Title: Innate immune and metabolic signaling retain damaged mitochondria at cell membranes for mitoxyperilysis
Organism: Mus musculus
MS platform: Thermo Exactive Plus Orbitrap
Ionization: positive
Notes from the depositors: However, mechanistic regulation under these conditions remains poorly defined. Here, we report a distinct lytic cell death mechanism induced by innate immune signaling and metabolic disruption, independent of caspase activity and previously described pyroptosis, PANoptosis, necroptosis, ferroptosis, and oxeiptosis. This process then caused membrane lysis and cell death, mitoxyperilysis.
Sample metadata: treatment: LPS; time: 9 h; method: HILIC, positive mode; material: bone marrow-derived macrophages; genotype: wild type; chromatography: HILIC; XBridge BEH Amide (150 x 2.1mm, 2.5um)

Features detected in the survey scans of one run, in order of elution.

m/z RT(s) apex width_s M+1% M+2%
205.1697 495 4.7e5 25 - -
156.1494 495 4.6e5 43 - -
228.2066 495 4.6e5 32 - -
60.0558 495 4.5e5 11 - -
266.2220 495 4.4e5 66 - -
166.1463 495 4.3e5 27 - -
359.3159 495 4.1e5 41 - -
114.1277 495 4.1e5 22 - -
302.2141 495 4.0e5 11 - -
237.2067 495 4.0e5 32 - -
448.2896 495 3.7e5 36 - -
303.2536 495 3.7e5 39 - -
316.2738 495 3.6e5 68 - -
265.2379 495 3.6e5 64 - -
265.2268 495 3.5e5 99 - -
217.1696 495 3.5e5 25 - -
227.2478 495 3.4e5 32 - -
464.3726 495 3.3e5 25 - -
90.0913 495 3.3e5 20 - -
248.2115 495 3.2e5 34 - -
154.1463 495 3.1e5 16 - -
73.0761 495 3.1e5 34 - -
140.6227 495 3.0e5 20 - -
131.1543 495 3.0e5 9 - -
293.2691 495 3.0e5 45 - -
149.1072 495 2.9e5 20 - -
170.1650 495 2.8e5 27 - -
357.3003 495 2.8e5 60 - -
171.6486 495 2.7e5 16 - -
335.3160 495 2.4e5 80 - -
167.1177 495 2.4e5 116 - -
164.1432 495 2.3e5 88 - -
334.2843 495 2.2e5 98 - -
706.5357 497 2.5e6 23 41 10
260.1672 497 2.1e6 9 - -
166.1225 497 1.9e6 78 12 -
279.2535 497 1.9e6 41 19 -
251.2224 497 1.4e6 43 16 -
290.2583 497 1.1e6 59 20 -
732.5515 497 1.1e6 25 40 -
277.2380 497 1.1e6 80 19 -
116.0818 497 9.3e5 30 - -
704.5198 497 7.8e5 18 41 -
129.1021 497 7.1e5 111 - -
249.2069 497 5.6e5 41 - -
152.0566 497 5.5e5 46 - -
331.2847 497 5.3e5 46 - -
145.1084 497 5.2e5 11 - -
306.2531 497 4.4e5 20 - -
187.1803 497 4.0e5 43 - -
309.3004 497 3.5e5 45 - -
718.5362 497 3.2e5 20 - -
239.1055 497 3.2e5 39 - -
209.2009 497 3.1e5 43 - -
220.1804 497 3.0e5 52 - -
258.1693 497 2.9e5 25 - -
186.1963 497 2.7e5 20 - -
239.2306 497 2.7e5 165 - -
348.3113 497 2.4e5 23 - -
277.2630 497 2.4e5 195 - -
210.1598 497 2.4e5 121 - -
387.3472 497 2.4e5 66 - -
255.2061 497 2.3e5 66 - -
131.1623 497 2.3e5 36 - -
305.2691 499 8.2e5 76 - -
328.2321 499 6.3e5 14 - -
300.2009 499 6.0e5 11 - -
734.5679 499 5.5e5 39 47 -
283.1744 499 5.5e5 14 - -
318.2894 499 4.6e5 85 - -
305.1562 499 3.7e5 11 - -
361.3316 499 3.0e5 53 - -
360.2371 499 3.0e5 64 - -
880.5876 499 2.3e5 44 - -
329.2691 499 2.2e5 71 - -
183.1621 502 1.4e6 90 - -
141.1022 502 1.2e6 25 - -
124.0523 502 4.8e5 20 - -
627.5326 502 4.7e5 14 40 -
185.1592 502 4.6e5 90 - -
211.1933 502 2.9e5 76 - -
282.2725 502 2.9e5 116 - -
89.0709 502 2.7e5 18 - -
291.2535 504 4.8e5 87 - -
761.5852 504 3.5e5 53 - -
728.5178 504 3.1e5 23 - -
702.9503 506 2.8e5 28 - -
104.0237 509 8.9e5 37 - -
344.2269 509 6.5e5 18 - -
372.2582 509 3.1e5 14 - -
692.5201 509 2.5e5 25 - -
678.5040 511 1.1e6 34 34 -
106.0207 513 3.0e5 46 - -
91.1229 513 2.4e5 30 - -
157.1416 513 2.4e5 23 - -
388.2531 515 3.3e5 18 - -
314.0909 518 5.7e5 21 - -
136.0617 520 3.2e6 23 6 -
299.0926 522 4.3e5 18 - -
127.0996 522 4.2e5 34 - -
